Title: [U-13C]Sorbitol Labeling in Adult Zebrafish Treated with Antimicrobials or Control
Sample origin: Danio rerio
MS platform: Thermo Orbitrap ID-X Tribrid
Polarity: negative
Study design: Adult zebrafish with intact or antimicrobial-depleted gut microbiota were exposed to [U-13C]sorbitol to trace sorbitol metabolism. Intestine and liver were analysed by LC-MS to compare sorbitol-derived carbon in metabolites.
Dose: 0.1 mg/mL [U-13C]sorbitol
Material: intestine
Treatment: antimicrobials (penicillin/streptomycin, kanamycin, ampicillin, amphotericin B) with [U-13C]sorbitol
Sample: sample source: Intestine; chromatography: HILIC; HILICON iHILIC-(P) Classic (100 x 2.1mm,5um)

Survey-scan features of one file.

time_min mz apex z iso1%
5.26 284.015 5.6e3 - -
5.26 121.029 4.8e3 - -
5.27 187.110 7.7e3 1 15
5.27 150.049 4.6e3 - -
5.27 422.144 4.4e3 - -
5.27 281.040 4.1e3 - -
5.28 203.103 4.2e3 - -
5.28 201.025 4.2e3 - -
5.29 217.003 2.5e4 1 8
5.29 78.959 6.8e3 - -
5.30 285.094 3.6e4 1 7
5.30 187.109 1.4e4 - -
5.30 285.080 9.9e3 - -
5.30 258.075 7.7e3 - -
5.30 89.026 6.1e3 - -
5.30 302.106 4.5e3 - -
5.31 123.902 5.4e4 - -
5.31 284.082 1.2e4 - -
5.32 285.082 7.3e3 1 14
5.33 222.098 3.1e4 1 6
5.33 320.117 1.3e4 1 14
5.33 152.002 6.4e3 - -
5.33 238.075 5.8e3 - -
5.33 201.113 5.7e3 - -
5.33 217.083 4.7e3 - -
5.33 336.112 4.1e3 - -
5.33 144.066 4.0e3 - -
5.34 103.040 6.1e4 - -
5.34 346.133 1.4e4 1 14
5.34 663.214 5.8e3 1 43
5.35 353.163 2.6e4 2 31
5.35 707.333 5.7e3 1 37
5.35 202.072 4.1e3 - -
5.36 308.118 3.6e4 1 7
5.36 116.035 7.3e3 - -
5.37 101.025 1.0e5 - -
5.37 121.031 6.8e3 - -
5.37 211.097 4.4e3 - -
5.38 189.077 1.6e4 1 8
5.38 351.177 5.6e3 - -
5.38 392.157 4.0e3 - -
5.39 127.077 6.3e4 1 4
5.39 243.123 4.6e3 - -
5.39 350.128 4.5e3 - -
5.39 226.998 4.3e3 - -
5.39 281.109 4.3e3 - -
5.39 99.009 4.1e3 - -
5.40 131.091 1.3e5 1 3
5.40 101.025 1.1e5 - -
5.40 318.102 1.7e4 - -
5.40 100.040 8.3e3 - -
5.40 199.099 6.4e3 1 22
5.40 145.014 6.2e3 - -
5.40 215.023 5.8e3 - -
5.41 191.020 7.3e4 1 2
5.41 199.097 1.2e4 1 12
5.41 217.005 6.2e3 - -
5.42 129.020 2.3e4 1 4
5.42 116.935 4.0e3 - -
5.43 100.041 7.3e3 - -
5.43 162.984 5.2e3 - -
5.43 223.097 4.8e3 - -
5.45 145.051 1.5e4 - -
5.45 79.957 7.7e3 - -
5.46 101.025 1.2e5 1 2
5.46 346.082 5.0e4 - -
5.46 180.052 8.8e3 - -
5.46 209.969 5.5e3 - -
5.47 302.099 1.9e4 1 13
5.48 175.025 6.2e3 - -
5.48 306.156 4.7e3 - -
5.49 121.031 7.9e4 - -
5.49 247.093 4.1e3 - -
5.50 112.052 5.4e3 - -
5.50 243.081 5.1e3 1 14
5.51 280.104 8.8e4 - -
5.51 231.123 7.4e3 - -
5.51 117.020 4.6e3 - -
5.51 231.125 3.9e3 - -
5.52 328.045 9.8e3 1 13
5.52 126.019 4.0e3 - -
5.54 141.020 5.7e3 - -
5.54 128.038 4.0e3 - -
5.55 101.025 1.1e5 - -
5.55 144.030 8.1e3 - -
5.55 129.038 5.9e3 - -
5.55 281.107 5.7e3 - -
5.55 405.251 4.7e3 - -
5.56 114.936 1.5e4 - -
5.56 181.036 1.2e4 1 7
5.56 100.040 1.0e4 - -
5.56 133.015 7.3e3 - -
5.58 306.102 2.9e4 1 11
5.58 99.020 5.5e3 - -
5.59 133.015 9.0e3 - -
5.59 221.086 7.9e3 - -
5.59 153.030 6.0e3 - -
5.59 188.100 5.1e3 - -
5.60 187.098 1.3e5 1 2
5.60 105.017 4.4e4 - -
